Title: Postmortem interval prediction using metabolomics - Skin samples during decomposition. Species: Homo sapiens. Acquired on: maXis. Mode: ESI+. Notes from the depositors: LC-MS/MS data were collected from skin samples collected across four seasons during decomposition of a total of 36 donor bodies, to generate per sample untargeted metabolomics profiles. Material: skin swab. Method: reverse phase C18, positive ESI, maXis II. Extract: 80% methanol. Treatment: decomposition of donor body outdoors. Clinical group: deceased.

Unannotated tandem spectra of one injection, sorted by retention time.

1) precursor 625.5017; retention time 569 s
118.0853	47
255.0573	36
337.1095	42
397.3337	39
423.3765	36
622.5182	47
623.0125	42
623.4685	35
623.5061	36
625.5027	999

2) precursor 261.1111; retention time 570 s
261.0093	19
261.0657	126
261.1111	999
261.3517	17

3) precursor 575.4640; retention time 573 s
195.1454	213
227.1375	227
227.1757	227
227.2057	999
293.2149	220
319.2254	364
337.1062	587
365.1337	216
366.1374	223
575.4689	889

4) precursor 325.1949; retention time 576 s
158.9719	999
258.0224	599
279.8844	581
291.1922	654
323.1718	618
323.2537	636

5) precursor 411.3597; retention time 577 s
121.1057	43
125.1273	45
139.1489	64
161.0999	77
163.1105	102
189.1270	48
239.1602	57
275.2694	70
292.1447	43
411.3568	999

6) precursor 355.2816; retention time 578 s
169.0387	125
173.0924	120
213.0471	61
232.1391	57
239.1461	77
310.3131	74
313.0320	72
321.1198	69
353.2626	136
355.2798	999

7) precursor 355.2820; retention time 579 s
228.1508	25
251.0331	46
311.2213	49
353.2272	75
353.2693	106
353.3640	57
353.7693	24
355.2813	999

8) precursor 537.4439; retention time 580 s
175.1142	57
176.1119	67
235.1223	53
282.2688	156
283.2849	101
333.8255	66
479.3344	44
489.0836	49
535.8367	89
537.4486	999

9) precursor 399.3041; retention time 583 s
95.0768	62
167.1145	96
181.0412	54
261.2574	51
289.2688	65
339.1057	67
351.0077	58
387.1894	59
396.3375	47
399.3033	999

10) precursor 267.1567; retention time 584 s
207.1671	103
267.1558	999

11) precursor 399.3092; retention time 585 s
177.1618	135
311.2096	59
339.0527	50
350.8092	38
357.2414	44
399.3069	999

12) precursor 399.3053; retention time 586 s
95.0818	160
190.9070	90
397.4257	101
399.3111	999

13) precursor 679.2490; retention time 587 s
337.1030	429
338.1107	160
365.1377	999
366.1369	207

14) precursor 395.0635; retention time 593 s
95.0857	166
102.0912	123
123.1015	160
159.1096	143
175.1444	200
195.0952	128
289.2915	140
337.1039	999
339.1110	128
377.3244	146

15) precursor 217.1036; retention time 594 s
135.9250	181
217.1071	999

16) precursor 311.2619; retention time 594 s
244.8392	149
260.8524	109
309.1312	146
309.1676	116
309.2072	146
311.2598	999

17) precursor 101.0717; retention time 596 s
101.0337	170
101.0553	258
101.0730	999

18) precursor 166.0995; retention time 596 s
83.0588	483
111.0467	201
124.0890	197
125.0819	427
148.0829	219
149.0873	301
166.0964	999
